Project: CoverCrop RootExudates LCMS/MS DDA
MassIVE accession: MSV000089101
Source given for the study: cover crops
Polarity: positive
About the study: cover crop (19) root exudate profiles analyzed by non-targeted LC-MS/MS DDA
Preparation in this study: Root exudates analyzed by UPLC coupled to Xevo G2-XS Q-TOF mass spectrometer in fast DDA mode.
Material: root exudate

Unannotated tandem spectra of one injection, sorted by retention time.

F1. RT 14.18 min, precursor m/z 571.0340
{pic 119.0980 / 100, pic 371.2008 / 76, pic 289.1349 / 64, pic 427.3634 / 59, pic 183.1032 / 57, pic 183.2105 / 55, pic 281.3041 / 55, pic 415.3117 / 55, pic 177.1061 / 50, pic 525.5393 / 50, pic 133.0844 / 48, pic 265.1614 / 45, pic 372.2441 / 45, pic 264.2715 / 43}

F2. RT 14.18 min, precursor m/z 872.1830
{pic 872.1863 / 100, pic 765.7825 / 13, pic 804.6391 / 9, pic 810.2836 / 7, pic 365.0959 / 6, pic 222.1585 / 5, pic 497.6598 / 5, pic 565.5731 / 5, pic 798.5309 / 5}

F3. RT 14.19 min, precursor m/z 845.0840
{pic 845.0801 / 100, pic 369.1378 / 2, pic 254.2787 / 2, pic 802.9784 / 2, pic 265.1823 / 1, pic 796.0204 / 1, pic 771.5240 / 1, pic 123.1189 / 1}

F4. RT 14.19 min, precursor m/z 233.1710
{pic 151.1248 / 100, pic 192.1719 / 14, pic 69.0467 / 10, pic 148.1144 / 10, pic 119.0888 / 5, pic 189.1081 / 5, pic 216.1174 / 5}

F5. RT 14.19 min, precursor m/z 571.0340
{pic 571.0361 / 100, pic 523.3586 / 23, pic 177.1113 / 13, pic 371.2097 / 13, pic 526.2726 / 12, pic 372.2191 / 11, pic 278.1797 / 10, pic 442.0598 / 10}

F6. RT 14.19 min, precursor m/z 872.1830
{pic 872.1733 / 100, pic 283.2685 / 8, pic 605.0690 / 7, pic 809.6024 / 7}

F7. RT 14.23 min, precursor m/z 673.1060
{pic 673.1135 / 100, pic 590.9611 / 6, pic 89.0609 / 6, pic 237.1641 / 5, pic 424.0537 / 5, pic 592.9586 / 5, pic 345.2271 / 5, pic 444.1451 / 5, pic 671.1907 / 4}

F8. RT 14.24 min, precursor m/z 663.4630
{pic 663.4727 / 100, pic 531.4598 / 27, pic 182.0224 / 10, pic 599.2883 / 9, pic 57.0359 / 7, pic 467.0857 / 7, pic 509.4449 / 7, pic 548.9099 / 7, pic 551.3478 / 7, pic 495.2812 / 7, pic 511.2379 / 7, pic 626.5117 / 7, pic 480.3695 / 6, pic 245.1154 / 6, pic 205.1089 / 6, pic 270.9764 / 5, pic 607.4066 / 5, pic 278.1476 / 5, pic 509.4693 / 5}

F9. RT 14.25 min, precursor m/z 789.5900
{pic 789.5897 / 100, pic 749.9601 / 9, pic 217.2011 / 8, pic 522.7462 / 7, pic 510.9605 / 6, pic 440.6808 / 5, pic 630.6588 / 5, pic 482.7039 / 5, pic 495.2568 / 5, pic 578.5992 / 5, pic 704.4934 / 5, pic 773.6347 / 5}

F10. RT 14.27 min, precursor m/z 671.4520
{pic 509.4651 / 100, pic 232.0070 / 85, pic 412.3164 / 85, pic 409.2799 / 82, pic 233.1775 / 62, pic 659.4189 / 59, pic 505.0349 / 56, pic 654.5782 / 56, pic 290.2141 / 53, pic 379.7392 / 53, pic 448.2988 / 53, pic 497.8861 / 53, pic 502.9481 / 53, pic 657.3155 / 53}

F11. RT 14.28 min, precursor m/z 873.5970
{pic 873.5914 / 100, pic 653.4113 / 13, pic 856.6627 / 11, pic 659.4798 / 7, pic 811.5637 / 7, pic 324.8271 / 7, pic 360.7560 / 7, pic 498.3442 / 7, pic 577.5186 / 7, pic 677.4621 / 7, pic 709.7360 / 7, pic 662.1747 / 7, pic 690.9610 / 7, pic 702.5143 / 7}

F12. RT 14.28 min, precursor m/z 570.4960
{pic 133.0871 / 100, pic 516.2916 / 86, pic 371.2352 / 54, pic 446.2791 / 53, pic 525.5154 / 46, pic 177.1087 / 36, pic 71.0871 / 34, pic 262.0137 / 34, pic 385.3248 / 34, pic 239.1503 / 31, pic 371.2182 / 31}

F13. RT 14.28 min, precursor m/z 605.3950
{pic 582.3472 / 100, pic 340.2519 / 55, pic 509.3848 / 43, pic 182.1652 / 41, pic 587.2900 / 41}

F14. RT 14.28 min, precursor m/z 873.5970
{pic 873.5869 / 100, pic 847.5905 / 15, pic 731.5757 / 14, pic 729.5580 / 14, pic 833.0421 / 11, pic 859.8306 / 10, pic 867.1773 / 7, pic 745.5281 / 5, pic 846.6533 / 5, pic 480.2554 / 5, pic 100.1144 / 5, pic 137.1072 / 5, pic 592.1425 / 5}

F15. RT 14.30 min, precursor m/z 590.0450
{pic 206.0983 / 100, pic 181.0867 / 56, pic 379.7987 / 51, pic 349.0045 / 47, pic 379.0124 / 44, pic 474.9212 / 44, pic 531.8996 / 44, pic 83.0851 / 42, pic 311.3280 / 42, pic 328.0419 / 42, pic 388.2360 / 42}

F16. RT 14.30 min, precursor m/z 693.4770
{pic 415.2733 / 100, pic 327.2502 / 94, pic 632.9877 / 74, pic 438.3374 / 65, pic 656.4655 / 59, pic 186.1230 / 43, pic 528.4158 / 43, pic 549.4167 / 43, pic 291.1105 / 41, pic 577.7269 / 35}

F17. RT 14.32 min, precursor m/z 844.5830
{pic 844.5803 / 100, pic 374.0372 / 19, pic 341.2325 / 10, pic 822.5714 / 9, pic 628.2538 / 7, pic 87.0425 / 6, pic 535.4418 / 6, pic 71.0867 / 6, pic 321.2825 / 6, pic 706.5186 / 5, pic 786.9481 / 5, pic 798.5638 / 5, pic 613.3407 / 5, pic 743.7301 / 5}

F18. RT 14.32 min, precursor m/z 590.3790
{pic 590.3831 / 100, pic 454.9883 / 30, pic 571.0333 / 27, pic 342.7335 / 24, pic 370.1750 / 21, pic 214.1945 / 15, pic 515.2853 / 14, pic 453.3653 / 13, pic 253.1813 / 12, pic 530.2994 / 12}

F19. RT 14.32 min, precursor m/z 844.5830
{pic 501.0436 / 100, pic 299.2350 / 56, pic 773.5009 / 52, pic 143.0748 / 50, pic 345.1687 / 44, pic 782.0098 / 44, pic 759.5604 / 42, pic 842.8821 / 42, pic 780.6238 / 38}

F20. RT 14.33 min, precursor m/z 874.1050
{pic 874.1122 / 100, pic 846.6176 / 12, pic 252.0295 / 12, pic 385.2411 / 10, pic 526.4662 / 9, pic 845.5893 / 7, pic 856.8448 / 7, pic 789.6033 / 7, pic 405.7072 / 6, pic 695.2520 / 6, pic 828.5844 / 6}

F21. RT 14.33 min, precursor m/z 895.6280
{pic 177.1655 / 100, pic 225.2595 / 100, pic 787.6360 / 100, pic 523.3812 / 96, pic 879.1992 / 88, pic 341.7831 / 80, pic 467.3276 / 76, pic 637.3461 / 76, pic 840.5344 / 72, pic 849.4042 / 72}

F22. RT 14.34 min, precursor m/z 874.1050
{pic 874.1052 / 100, pic 765.4736 / 11, pic 519.5375 / 3, pic 551.4333 / 3, pic 684.1215 / 3, pic 556.0212 / 2, pic 582.1085 / 2}

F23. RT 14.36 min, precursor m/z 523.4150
{pic 523.4222 / 100, pic 281.3013 / 96, pic 299.3141 / 66, pic 267.2819 / 55, pic 285.2832 / 36, pic 301.3237 / 33, pic 302.2173 / 31, pic 190.0884 / 25, pic 271.2780 / 23, pic 479.1340 / 22, pic 282.2813 / 21, pic 253.1036 / 19, pic 268.2593 / 19, pic 281.0538 / 19, pic 299.3051 / 19, pic 123.1135 / 18, pic 258.2306 / 18, pic 269.2715 / 18, pic 285.3133 / 18, pic 366.2796 / 18, pic 458.2855 / 17}

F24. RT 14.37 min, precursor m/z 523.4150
{pic 268.2630 / 100, pic 299.3084 / 65, pic 296.2947 / 43, pic 267.2916 / 38, pic 313.3279 / 36, pic 285.2990 / 26, pic 286.3010 / 25, pic 405.1710 / 18, pic 268.2837 / 17, pic 323.0236 / 17, pic 427.2745 / 17, pic 442.8053 / 17, pic 282.2700 / 16, pic 283.2884 / 16, pic 177.1087 / 15, pic 256.2311 / 15, pic 267.2709 / 15, pic 300.2989 / 15, pic 367.1506 / 15, pic 441.8127 / 15}

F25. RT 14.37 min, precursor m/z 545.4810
{pic 247.1226 / 100, pic 418.1759 / 87, pic 468.0732 / 87, pic 518.9554 / 84, pic 309.2673 / 78, pic 427.3570 / 72, pic 414.0697 / 66, pic 505.3906 / 66, pic 280.1641 / 63, pic 500.3697 / 63, pic 542.3444 / 63, pic 248.0004 / 59, pic 306.7792 / 56, pic 412.7925 / 56, pic 431.2627 / 56, pic 491.2521 / 56, pic 491.6752 / 56, pic 535.2012 / 56}

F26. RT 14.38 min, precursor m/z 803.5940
{pic 645.9764 / 100, pic 621.9318 / 84, pic 431.5163 / 68, pic 533.4089 / 68, pic 722.9186 / 68, pic 612.2277 / 65, pic 577.8907 / 58, pic 763.3950 / 58}

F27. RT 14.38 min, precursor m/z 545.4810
{pic 454.2902 / 100, pic 461.7910 / 60, pic 275.1137 / 47, pic 179.1410 / 38, pic 277.1654 / 38, pic 225.0771 / 36, pic 344.1406 / 36, pic 501.5008 / 36, pic 155.0499 / 34, pic 320.2206 / 34}

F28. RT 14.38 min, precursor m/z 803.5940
{pic 803.6050 / 100, pic 307.2140 / 8, pic 615.4953 / 7, pic 787.3320 / 7, pic 639.0654 / 6, pic 463.2936 / 6, pic 389.8205 / 5, pic 540.7280 / 5, pic 540.8457 / 5, pic 651.0152 / 5}

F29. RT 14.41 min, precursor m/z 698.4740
{pic 311.3051 / 100, pic 616.9539 / 68, pic 382.9688 / 57, pic 268.9796 / 54, pic 439.3677 / 54, pic 497.8393 / 54, pic 178.1276 / 51, pic 545.2747 / 51, pic 614.9075 / 51, pic 613.1871 / 49}

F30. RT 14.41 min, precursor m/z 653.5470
{pic 480.3446 / 100, pic 440.3628 / 84, pic 304.1312 / 76, pic 235.1380 / 74, pic 608.4011 / 74, pic 325.0583 / 71, pic 453.3657 / 66, pic 556.0750 / 63, pic 613.9844 / 61, pic 279.2509 / 55, pic 522.3495 / 55, pic 585.8216 / 55, pic 287.1660 / 53, pic 534.3841 / 53, pic 460.8293 / 47}

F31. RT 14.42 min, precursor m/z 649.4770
{pic 613.5347 / 100, pic 294.1590 / 92, pic 357.7292 / 92, pic 411.4065 / 73, pic 577.5104 / 69}

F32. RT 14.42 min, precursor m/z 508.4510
{pic 210.1504 / 100, pic 111.0447 / 32, pic 128.0716 / 19, pic 282.2777 / 12, pic 83.0903 / 6, pic 122.9286 / 6, pic 210.1009 / 5, pic 212.1611 / 5, pic 282.2500 / 5, pic 315.0815 / 5, pic 277.1771 / 4}

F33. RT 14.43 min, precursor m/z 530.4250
{pic 277.1504 / 100, pic 295.1799 / 86, pic 403.2225 / 74, pic 232.2179 / 64, pic 279.1588 / 60, pic 133.0828 / 55, pic 287.0759 / 48, pic 323.2202 / 43}

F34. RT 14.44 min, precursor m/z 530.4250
{pic 411.7113 / 100, pic 247.2486 / 60, pic 277.1621 / 55, pic 513.3080 / 52, pic 271.1017 / 50, pic 134.0902 / 48, pic 152.9949 / 45}

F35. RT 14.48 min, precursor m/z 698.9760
{pic 698.9814 / 100, pic 282.2548 / 10, pic 543.4948 / 10, pic 178.1094 / 10, pic 241.0715 / 8, pic 292.8480 / 7, pic 338.1362 / 6, pic 591.1820 / 6, pic 659.5013 / 6, pic 435.2539 / 6, pic 448.2842 / 5, pic 659.2892 / 5, pic 672.4459 / 5}

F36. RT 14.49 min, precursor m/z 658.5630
{pic 630.0508 / 100, pic 221.1341 / 96, pic 452.9384 / 88, pic 641.5676 / 84, pic 327.2136 / 76, pic 385.2505 / 72, pic 428.4631 / 72}

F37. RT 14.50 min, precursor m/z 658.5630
{pic 658.5720 / 100, pic 133.0805 / 19, pic 265.1642 / 15, pic 600.5021 / 11, pic 309.1919 / 10, pic 107.9682 / 7, pic 133.0740 / 6}

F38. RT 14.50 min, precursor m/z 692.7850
{pic 692.7785 / 100, pic 545.9341 / 55, pic 637.1811 / 47, pic 374.8819 / 24, pic 648.1149 / 24, pic 534.9045 / 23, pic 690.9803 / 23, pic 494.3843 / 22, pic 549.0142 / 21, pic 233.1693 / 19, pic 632.9611 / 18, pic 633.5206 / 18, pic 672.5201 / 18}

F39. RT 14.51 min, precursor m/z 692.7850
{pic 313.1645 / 100, pic 173.1524 / 88, pic 161.0298 / 82, pic 641.4440 / 67, pic 381.1366 / 61, pic 492.4106 / 61, pic 488.8352 / 58, pic 650.0131 / 55}

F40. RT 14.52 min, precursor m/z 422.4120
{pic 340.3563 / 100, pic 341.3616 / 21, pic 341.3470 / 15, pic 88.0731 / 8, pic 340.9263 / 7, pic 157.0395 / 5, pic 91.0533 / 4, pic 193.0891 / 4, pic 363.2716 / 4, pic 395.2387 / 4, pic 129.0641 / 4}

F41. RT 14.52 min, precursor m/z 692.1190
{pic 463.3174 / 100, pic 212.7612 / 72, pic 121.1067 / 64, pic 290.1781 / 59, pic 563.3622 / 59, pic 461.3668 / 54, pic 571.3107 / 49, pic 461.7374 / 46, pic 568.7005 / 46}

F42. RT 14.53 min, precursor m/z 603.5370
{pic 603.5300 / 100, pic 563.3179 / 26, pic 379.0763 / 20, pic 241.0057 / 16, pic 263.2367 / 15, pic 89.0566 / 14, pic 438.4591 / 14, pic 565.9308 / 13, pic 563.4052 / 13, pic 265.1111 / 12, pic 98.9876 / 11, pic 335.0330 / 11}

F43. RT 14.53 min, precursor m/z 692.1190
{pic 687.7507 / 100, pic 453.8182 / 84, pic 551.1931 / 59, pic 175.1386 / 47, pic 373.9366 / 46, pic 674.3195 / 45, pic 674.5969 / 45, pic 168.0607 / 36, pic 139.9164 / 34, pic 610.9632 / 32, pic 611.4083 / 32, pic 175.1314 / 27}

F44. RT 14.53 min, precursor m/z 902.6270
{pic 902.6141 / 100, pic 881.9905 / 9, pic 583.3746 / 8, pic 702.5754 / 8, pic 874.4457 / 8, pic 237.1496 / 7}

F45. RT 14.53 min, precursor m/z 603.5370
{pic 603.5439 / 100, pic 191.0333 / 5, pic 235.1500 / 4, pic 175.0363 / 4, pic 190.1651 / 4, pic 250.2640 / 4, pic 251.0501 / 3, pic 288.0454 / 3, pic 304.1972 / 3, pic 563.4271 / 3}

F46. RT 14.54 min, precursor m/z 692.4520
{pic 677.2548 / 100, pic 546.3495 / 82, pic 95.0840 / 71, pic 481.3776 / 62, pic 559.8710 / 60, pic 437.9580 / 56, pic 618.6097 / 56, pic 107.9636 / 53, pic 647.4941 / 51, pic 657.3555 / 51, pic 260.1758 / 49, pic 292.3035 / 44, pic 365.1880 / 44, pic 593.5339 / 44, pic 611.9766 / 44, pic 423.1631 / 42, pic 213.0083 / 40, pic 677.6093 / 40}

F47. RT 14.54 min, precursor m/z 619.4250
{pic 491.1789 / 100, pic 549.4825 / 90, pic 584.5070 / 70, pic 549.3457 / 67, pic 573.4888 / 63, pic 137.1072 / 60}

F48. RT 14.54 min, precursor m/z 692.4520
{pic 464.2991 / 100, pic 664.4421 / 100, pic 318.0314 / 66, pic 447.3729 / 61, pic 628.1707 / 59, pic 139.9232 / 49, pic 573.4888 / 49, pic 673.4683 / 49, pic 231.1585 / 46, pic 491.3762 / 46, pic 607.9092 / 44}

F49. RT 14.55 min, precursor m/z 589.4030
{pic 379.3693 / 100, pic 371.2344 / 84, pic 85.1044 / 61, pic 562.3235 / 55, pic 96.9248 / 53, pic 445.1833 / 41, pic 508.1045 / 41, pic 101.0789 / 37, pic 315.0839 / 37, pic 409.2611 / 37}

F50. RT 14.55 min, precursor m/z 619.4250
{pic 491.3292 / 100, pic 279.1229 / 90, pic 357.9004 / 90, pic 474.5670 / 83, pic 326.0107 / 72, pic 157.1237 / 69, pic 612.4058 / 69, pic 545.5026 / 62}

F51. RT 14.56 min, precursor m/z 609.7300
{pic 95.0869 / 100, pic 569.3901 / 100, pic 536.5146 / 66, pic 269.3033 / 59, pic 445.4461 / 59, pic 449.7227 / 59, pic 521.6204 / 51, pic 309.3378 / 49, pic 381.2215 / 49, pic 491.3264 / 46, pic 569.3415 / 46}
